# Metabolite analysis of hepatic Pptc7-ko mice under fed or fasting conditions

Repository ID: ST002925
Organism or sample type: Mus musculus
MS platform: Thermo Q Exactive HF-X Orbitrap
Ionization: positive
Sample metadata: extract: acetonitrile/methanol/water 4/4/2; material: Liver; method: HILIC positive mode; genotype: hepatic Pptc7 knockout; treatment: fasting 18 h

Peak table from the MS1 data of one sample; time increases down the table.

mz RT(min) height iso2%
482.294 0.58 1.9e6 -
651.534 0.58 1.9e6 -
300.289 0.58 1.8e6 -
230.175 0.58 1.7e6 -
272.222 0.58 1.7e6 -
196.169 0.58 1.7e6 -
156.102 0.58 1.6e6 -
288.018 0.58 1.5e6 -
179.143 0.58 1.1e6 -
475.146 0.58 1.1e6 -
201.160 0.58 9.9e5 -
527.203 0.58 9.4e5 -
324.216 0.58 8.6e5 -
649.518 0.58 8.6e5 -
859.529 0.58 7.3e5 -
516.299 0.59 3.8e6 -
388.252 0.59 2.0e6 -
478.261 0.59 1.8e6 -
299.148 0.59 1.8e6 -
314.178 0.59 1.3e6 -
750.541 0.59 5.3e5 -
538.281 0.60 3.9e6 -
361.273 0.60 3.0e6 -
317.189 0.60 3.0e6 -
344.227 0.60 2.5e6 -
300.201 0.60 2.3e6 -
536.265 0.60 2.2e6 -
432.279 0.60 2.1e6 -
283.175 0.60 1.9e6 -
476.306 0.60 1.9e6 -
520.332 0.60 1.8e6 -
569.313 0.60 1.7e6 -
564.358 0.60 1.2e6 -
497.235 0.60 9.0e5 -
409.183 0.60 7.7e5 -
818.568 0.60 7.6e5 -
741.387 0.60 6.8e5 -
652.410 0.60 6.6e5 -
617.330 0.60 6.3e5 -
778.536 0.60 6.0e5 -
551.180 0.60 5.9e5 -
771.564 0.60 5.3e5 -
565.282 0.60 4.8e5 -
558.246 0.60 4.7e5 -
648.378 0.60 4.5e5 -
393.209 0.61 2.8e6 -
349.183 0.61 2.8e6 -
256.175 0.61 2.8e6 -
437.235 0.61 2.7e6 -
481.261 0.61 2.3e6 -
365.157 0.61 2.3e6 -
525.287 0.61 2.0e6 -
603.292 0.61 1.7e6 -
277.104 0.61 1.3e6 -
815.537 0.61 1.0e6 -
613.340 0.61 1.0e6 -
608.384 0.61 8.7e5 -
643.284 0.61 7.2e5 -
583.323 0.61 6.8e5 -
601.334 0.61 6.7e5 -
560.262 0.61 6.2e5 -
375.168 0.61 6.2e5 -
414.173 0.61 6.2e5 -
696.436 0.61 4.7e5 -
754.536 0.61 4.6e5 -
692.405 0.61 4.5e5 -
297.217 0.61 3.8e5 -
752.555 0.61 3.5e5 -
305.157 0.62 4.0e6 -
75.045 0.62 1.5e6 -
383.144 0.62 1.2e6 -
395.167 0.62 1.1e6 -
619.270 0.62 8.1e5 -
272.092 0.62 7.5e5 -
252.157 0.62 7.3e5 -
339.170 0.62 6.9e5 -
222.055 0.62 6.5e5 -
270.315 0.62 6.5e5 -
812.446 0.62 4.8e5 -
288.154 0.62 4.1e5 -
646.370 0.62 3.6e5 -
385.141 0.62 3.3e5 -
332.330 0.62 3.5e6 -
210.079 0.62 2.2e6 -
304.284 0.62 2.2e6 -
186.995 0.62 2.1e6 -
279.204 0.62 1.9e6 -
294.022 0.62 1.8e6 -
337.104 0.62 1.6e6 -
233.078 0.62 1.2e6 -
570.232 0.62 1.2e6 -
268.998 0.62 1.1e6 -
212.149 0.62 1.0e6 -
248.038 0.62 8.7e5 -
346.331 0.62 8.6e5 -
735.334 0.62 7.3e5 -
238.147 0.62 5.8e5 -
74.061 0.62 5.6e5 -
260.129 0.62 5.3e5 -
284.972 0.62 5.1e5 -
265.188 0.62 4.7e5 -
408.285 0.62 4.7e5 -
360.362 0.62 4.4e5 -
84.064 0.62 4.2e5 -
451.229 0.62 4.0e5 -
435.315 0.62 4.0e5 -
206.077 0.62 3.4e5 -
425.135 0.62 3.3e5 -
744.552 0.63 4.0e6 -
266.172 0.63 3.6e6 -
553.255 0.63 3.2e6 -
318.300 0.63 2.5e6 -
814.533 0.63 2.4e6 -
812.514 0.63 2.3e6 -
316.211 0.63 2.1e6 -
284.200 0.63 2.0e6 -
909.545 0.63 1.6e6 -
457.180 0.63 1.6e6 -
714.505 0.63 1.6e6 -
808.480 0.63 1.3e6 -
218.108 0.63 1.2e6 -
802.476 0.63 1.1e6 26
858.524 0.63 1.0e6 -
760.486 0.63 1.0e6 -
851.396 0.63 8.9e5 -
589.326 0.63 8.7e5 -
409.161 0.63 8.5e5 -
724.527 0.63 8.2e5 -
784.482 0.63 7.5e5 -
392.313 0.63 6.1e5 -
459.176 0.63 6.0e5 -
258.148 0.63 5.7e5 -
408.306 0.63 5.5e5 -
243.120 0.63 5.5e5 -
736.488 0.63 5.1e5 -
376.318 0.63 5.1e5 -
830.498 0.63 4.8e5 -
390.297 0.63 4.4e5 -
189.052 0.63 3.7e5 -
297.196 0.63 3.5e5 -
122.966 0.64 2.3e6 -
181.028 0.64 2.1e6 -
254.172 0.64 1.8e6 -
119.060 0.64 1.8e6 -
117.066 0.64 1.6e6 -
165.051 0.64 1.4e6 -
471.306 0.64 8.6e5 -
374.302 0.64 7.6e5 -
121.032 0.64 5.5e5 -
168.123 0.64 4.1e5 -
385.292 0.64 3.4e5 -
290.268 0.65 3.0e6 -
199.999 0.65 2.1e6 -
89.071 0.65 8.9e5 -
199.001 0.65 6.8e5 -
576.331 0.65 4.2e5 -
299.100 0.66 1.8e6 -
502.279 0.66 8.4e5 -
480.243 0.66 4.4e5 -
316.284 0.66 3.3e5 -
421.316 0.67 3.0e6 -
117.066 0.67 1.8e6 -
138.128 0.67 1.6e6 -
122.097 0.67 1.0e6 -
96.045 0.67 8.3e5 -
202.969 0.67 7.0e5 -
122.983 0.67 6.9e5 -
447.256 0.67 5.8e5 -
137.071 0.67 4.8e5 -
122.722 0.68 1.7e6 -
123.390 0.68 1.7e6 -
164.074 0.68 1.7e6 -
712.299 0.68 1.3e6 -
199.990 0.68 1.2e6 -
499.446 0.68 5.6e5 -
174.938 0.68 4.4e5 -
120.081 0.68 4.1e5 -
144.102 0.68 4.0e5 -
430.331 0.68 3.8e5 -
407.301 0.69 9.6e5 -
110.060 0.69 4.5e5 -
158.964 0.69 9.0e5 -
252.019 0.69 4.5e5 -
124.087 0.70 3.0e6 -
119.060 0.70 2.8e6 -
654.324 0.70 7.4e5 -
509.227 0.70 5.3e5 -
556.441 0.70 4.4e5 -
130.065 0.70 4.3e5 -
550.265 0.70 3.6e5 -
446.253 0.71 2.1e6 -
122.968 0.71 2.0e6 -
708.510 0.71 1.8e6 14
498.306 0.71 9.6e5 -
653.321 0.71 9.1e5 -
86.097 0.71 5.8e5 -
528.269 0.71 5.8e5 -
237.123 0.71 5.7e5 -
960.540 0.71 5.4e5 -
298.168 0.71 5.4e5 -
